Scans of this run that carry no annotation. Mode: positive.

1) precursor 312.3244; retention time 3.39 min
312.329:999 267.264:262 271.319:67 294.298:22 71.089:20 256.264:18 149.020:14 109.108:12 85.102:12 295.100:12 295.243:12 95.087:12 228.230:12 295.228:10 256.281:8 57.074:8 123.119:8 81.071:7 71.053:6 84.093:6 79.062:6 295.166:6

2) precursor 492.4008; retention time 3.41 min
102.130:999 475.316:241 419.239:130 363.164:94 391.282:81 432.246:79 419.257:78 307.117:37 383.041:32 301.138:28 100.116:27 270.319:27 149.027:27 101.108:25 181.036:22

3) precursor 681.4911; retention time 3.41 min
681.493:999 664.445:125 672.982:119 679.279:39 133.089:32 608.387:30 398.290:25 177.112:19 552.341:16 397.291:12 221.139:12 117.096:9 355.789:9 621.259:9 608.410:8 89.062:8 552.320:8 546.840:8 673.467:6 673.496:6 496.397:5

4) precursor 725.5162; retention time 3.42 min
725.522:999 335.126:244 413.267:155 530.483:120 716.995:98 382.267:62 385.366:49 665.538:43 529.966:29 177.115:26 665.567:26 473.904:16 133.085:14 341.340:14 335.259:14 707.452:13 681.199:13 530.512:11 474.422:11 529.989:10 88.115:7 665.169:6

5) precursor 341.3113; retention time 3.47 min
301.142:999 283.322:959 267.271:714 99.007:626 117.018:531 229.151:481 152.063:430 323.343:285 323.243:214 91.056:208 296.996:205 109.107:187 219.082:176 81.071:143 324.288:143 282.318:133 222.897:119 165.067:102 229.041:90 228.087:60 95.091:39

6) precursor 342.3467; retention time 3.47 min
301.140:999 284.293:112 59.064:92 324.322:35 324.363:25 282.317:21

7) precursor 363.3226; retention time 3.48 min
363.327:999 251.197:364 149.023:90 251.041:60 209.159:56 328.281:35 209.143:34 306.317:22 241.013:20 241.147:20 328.305:17 157.087:16 247.127:15 247.138:15 278.218:11 251.228:10

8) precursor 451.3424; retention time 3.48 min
451.346:999 59.063:226 60.067:142 433.366:94 88.115:56 60.083:29 392.283:15

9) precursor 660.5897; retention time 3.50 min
270.315:999 660.590:527 391.284:26

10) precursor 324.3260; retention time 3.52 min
324.326:999 149.023:152 279.158:117 205.085:41 223.145:32 306.273:23 307.194:22 100.076:21 307.229:19 223.110:17 307.254:14 265.166:13 306.203:11 289.166:11 251.037:10 289.202:9 279.108:8 242.254:7 205.096:7 137.090:6 289.187:5 282.311:5

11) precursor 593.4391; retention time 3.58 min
593.441:999 584.926:207 284.296:123 296.331:81 310.309:52 133.085:33 221.139:27 177.112:26 576.420:17 89.062:17 341.342:16 585.424:16 458.792:13 298.306:13 253.285:12 284.335:11 243.152:10 591.558:10 385.357:10 591.373:10 265.166:9 205.100:8

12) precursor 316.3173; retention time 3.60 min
316.317:999 299.314:309 281.250:44 256.965:37 298.304:34 256.261:34 299.201:32 263.249:25 297.982:21 281.214:20 268.221:20 299.254:16 239.127:14 98.970:12 88.112:11 135.114:11 281.178:10 55.063:9

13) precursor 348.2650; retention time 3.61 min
348.267:999 313.270:640 331.282:548 331.003:482 239.235:224 307.276:211 228.973:146 307.302:127 86.096:67 168.141:62 98.987:48 331.312:44 97.104:24

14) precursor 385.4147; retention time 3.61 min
88.112:999 385.412:503 298.318:94 368.366:90 367.368:78 367.337:75 284.285:56 88.079:47 102.128:37 303.155:34 303.133:27 368.347:22 367.297:22

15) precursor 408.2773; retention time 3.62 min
149.023:999 391.283:573 167.034:164 408.279:163 279.161:113 348.255:60 71.087:33 261.148:27 113.131:24

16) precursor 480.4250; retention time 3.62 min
463.395:999 88.114:480 89.117:143 167.996:94 313.301:70 462.237:57 462.265:57 339.299:42 89.062:31 239.138:30 167.984:30 463.432:28 439.308:28 177.101:26 392.287:26 71.085:25 83.087:24

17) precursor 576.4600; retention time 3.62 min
298.346:999 298.308:658 279.160:157 149.023:128 205.087:92 280.163:57 297.340:33 279.084:25

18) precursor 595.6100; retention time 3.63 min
298.310:999 595.606:252 298.346:128

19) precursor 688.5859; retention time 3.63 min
298.346:999 298.313:402 391.284:197 671.347:191 551.281:134 149.022:93 549.269:92 431.221:52 392.276:44 167.034:40 393.293:39 285.175:38 279.160:36 511.249:29 431.244:25 296.328:25 483.191:23 395.203:23

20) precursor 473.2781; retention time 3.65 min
473.277:999 413.255:382 413.287:156 361.160:81 417.227:70 456.383:55 417.250:52 414.266:52 195.065:48 417.208:44 103.097:17 301.145:15 59.067:13

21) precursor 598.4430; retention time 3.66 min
301.141:999 299.312:56 320.284:38

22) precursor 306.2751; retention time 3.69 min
306.274:999 289.166:121 88.111:45 111.043:27 101.059:26 271.198:21 81.072:17 289.267:11

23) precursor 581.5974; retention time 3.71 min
298.319:999 302.143:682 125.106:435 303.143:336 581.603:304 301.141:295 284.298:266 298.355:212 284.342:89 494.235:70 88.113:59 564.447:50 479.279:46 191.149:44 303.128:43 59.067:24 521.172:24 413.260:21

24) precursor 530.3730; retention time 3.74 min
530.378:999 74.097:98 473.914:71 140.142:63 489.259:34 457.290:33 474.415:32 58.070:18 417.854:16 417.275:16 252.121:12 418.361:12 59.068:9 495.401:9 139.119:7

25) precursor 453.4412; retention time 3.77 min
453.446:999 435.436:183 59.062:107 413.261:76 59.070:71

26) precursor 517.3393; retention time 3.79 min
457.281:999 401.222:356 458.283:168 323.228:89 474.302:62 59.063:47 401.247:38 345.167:32 176.990:30 301.143:30 256.977:28 397.291:23

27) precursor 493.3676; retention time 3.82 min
102.128:999 103.132:270 476.304:160 103.089:143 420.239:56 101.070:28

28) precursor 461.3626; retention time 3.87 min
461.359:999 452.850:832 444.333:214 318.194:175 71.064:143 177.113:112 133.085:105 89.062:98 459.284:72 341.343:62 326.714:61 59.065:55 453.360:54 221.128:38 444.248:36 385.355:33 124.080:28 57.075:22 133.094:19 221.137:19 444.368:18 397.230:17

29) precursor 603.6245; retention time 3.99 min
284.329:999 603.633:519 285.339:82

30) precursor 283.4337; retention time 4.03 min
114.963:999 227.085:514 171.027:392 182.050:221 152.029:207 102.967:175 153.031:174 151.022:156 241.110:113 223.085:109 200.092:103 96.954:94 167.081:94 265.173:89 147.082:88 140.067:86 153.046:84 84.085:83 201.127:77 196.156:76 105.067:75 180.973:73

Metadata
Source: Mus musculus
Material: dorsal root ganglia
Strain: C57BL/6
Time: 16 weeks of age
Treatment: high-fat diet
Dataset: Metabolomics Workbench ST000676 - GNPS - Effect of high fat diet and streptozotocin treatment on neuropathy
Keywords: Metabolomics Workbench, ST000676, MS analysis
